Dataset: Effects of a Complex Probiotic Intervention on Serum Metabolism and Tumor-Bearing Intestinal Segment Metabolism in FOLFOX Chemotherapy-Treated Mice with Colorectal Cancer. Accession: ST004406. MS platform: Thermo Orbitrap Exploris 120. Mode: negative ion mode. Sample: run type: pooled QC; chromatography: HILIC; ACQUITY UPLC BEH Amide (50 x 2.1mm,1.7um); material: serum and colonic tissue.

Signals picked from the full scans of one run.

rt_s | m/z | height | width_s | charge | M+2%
87 | 1184.520 | 1.4e5 | 14 | - | -
87 | 1132.015 | 1.2e5 | 7 | - | -
87 | 313.237 | 1.1e5 | 7 | - | -
87 | 910.005 | 8.7e4 | 5 | - | -
88 | 1033.679 | 3.4e5 | 31 | - | -
88 | 944.757 | 3.0e5 | 29 | 2 | -
88 | 1078.014 | 2.5e5 | 30 | - | -
88 | 919.503 | 2.0e5 | 11 | - | -
88 | 1105.514 | 1.9e5 | 28 | - | -
88 | 903.259 | 1.7e5 | 23 | - | -
88 | 729.001 | 1.7e5 | 29 | - | -
88 | 732.496 | 1.3e5 | 15 | - | -
88 | 782.504 | 1.3e5 | 14 | - | -
88 | 810.537 | 1.3e5 | 11 | - | -
88 | 1063.267 | 1.3e5 | 17 | - | -
88 | 1174.265 | 1.1e5 | 6 | - | -
88 | 170.022 | 1.0e5 | 17 | - | -
89 | 1051.346 | 5.8e5 | 31 | - | -
89 | 839.001 | 5.4e5 | 31 | - | -
89 | 1014.681 | 4.3e5 | 31 | - | -
89 | 496.295 | 2.9e5 | 10 | - | -
89 | 944.675 | 2.5e5 | 30 | - | -
89 | 977.347 | 2.5e5 | 31 | - | -
89 | 1107.012 | 2.2e5 | 28 | - | -
89 | 1012.684 | 1.9e5 | 29 | - | -
89 | 1076.517 | 1.8e5 | 25 | - | -
89 | 942.677 | 1.7e5 | 28 | - | -
89 | 163.039 | 1.7e5 | 14 | - | -
89 | 1080.511 | 1.6e5 | 17 | - | -
89 | 498.291 | 1.6e5 | 9 | - | -
89 | 889.509 | 1.3e5 | 7 | - | -
89 | 287.089 | 1.2e5 | 6 | - | -
89 | 929.671 | 1.1e5 | 8 | - | -
89 | 1107.514 | 9.8e4 | 6 | - | -
89 | 1047.353 | 9.8e4 | 6 | - | -
89 | 1052.012 | 7.5e5 | 31 | 1 | -
89 | 942.511 | 4.7e5 | 29 | - | -
89 | 1017.342 | 4.4e5 | 30 | - | -
89 | 915.514 | 2.5e5 | 15 | - | -
89 | 1050.516 | 1.9e5 | 25 | - | -
89 | 834.009 | 1.8e5 | 25 | - | -
89 | 676.997 | 1.8e5 | 26 | - | -
89 | 1066.261 | 1.7e5 | 17 | - | -
89 | 1131.516 | 1.7e5 | 7 | - | -
89 | 982.338 | 1.2e5 | 10 | - | -
89 | 1142.772 | 1.0e5 | 5 | - | -
90 | 1016.011 | 4.9e5 | 31 | - | -
90 | 947.503 | 3.3e5 | 29 | - | -
90 | 983.338 | 2.5e5 | 30 | - | -
90 | 927.673 | 2.2e5 | 30 | - | -
90 | 876.001 | 2.1e5 | 29 | - | -
90 | 924.344 | 1.8e5 | 14 | - | -
90 | 460.318 | 1.5e5 | 8 | - | -
90 | 981.007 | 1.5e5 | 26 | - | -
90 | 1037.008 | 1.5e5 | 29 | - | -
90 | 870.008 | 1.5e5 | 5 | - | -
91 | 140.010 | 1.2e6 | 5 | - | -
91 | 982.007 | 4.3e5 | 30 | 1 | -
91 | 809.534 | 2.9e5 | 12 | - | -
91 | 1035.676 | 2.6e5 | 28 | - | -
91 | 867.610 | 2.5e5 | 15 | 1 | -
91 | 196.047 | 2.5e5 | 5 | - | -
91 | 926.342 | 2.4e5 | 30 | - | -
91 | 891.006 | 2.3e5 | 22 | - | -
91 | 730.499 | 2.3e5 | 30 | - | -
91 | 1012.013 | 2.3e5 | 29 | 1 | -
91 | 1049.017 | 1.7e5 | 30 | - | -
91 | 519.244 | 1.5e5 | 3 | - | -
91 | 1092.760 | 1.5e5 | 18 | - | -
91 | 1034.011 | 1.3e5 | 21 | - | -
91 | 839.254 | 1.2e5 | 17 | - | -
91 | 605.661 | 1.1e5 | 5 | - | -
91 | 781.006 | 1.1e5 | 15 | - | -
91 | 445.320 | 1.1e5 | 6 | - | -
91 | 158.033 | 1.7e6 | 5 | - | -
91 | 838.003 | 1.0e6 | 31 | - | -
91 | 837.566 | 6.7e5 | 11 | 1 | -
91 | 1052.678 | 5.2e5 | 30 | - | -
91 | 916.509 | 2.8e5 | 23 | - | -
91 | 1077.514 | 2.7e5 | 28 | - | -
91 | 943.758 | 2.6e5 | 31 | - | -
91 | 869.621 | 2.6e5 | 12 | - | -
91 | 351.056 | 2.4e5 | 3 | - | -
91 | 220.031 | 2.2e5 | 6 | - | -
91 | 1172.269 | 2.2e5 | 28 | 2 | -
91 | 925.676 | 2.1e5 | 31 | - | -
91 | 731.498 | 2.0e5 | 30 | 2 | -
91 | 999.639 | 1.8e5 | 3 | - | -
91 | 1005.684 | 1.8e5 | 4 | - | -
91 | 1081.011 | 1.7e5 | 17 | - | -
91 | 979.677 | 1.7e5 | 20 | - | -
91 | 1013.260 | 1.7e5 | 28 | - | -
91 | 1132.513 | 1.4e5 | 11 | - | -
91 | 108.919 | 1.2e5 | 28 | - | -
91 | 496.991 | 1.1e5 | 7 | - | -
92 | 980.676 | 5.5e5 | 30 | 1 | 60
92 | 981.341 | 4.5e5 | 31 | - | -
92 | 946.254 | 2.6e5 | 30 | - | -
92 | 1048.684 | 2.6e5 | 29 | - | -
92 | 930.260 | 2.4e5 | 27 | - | -
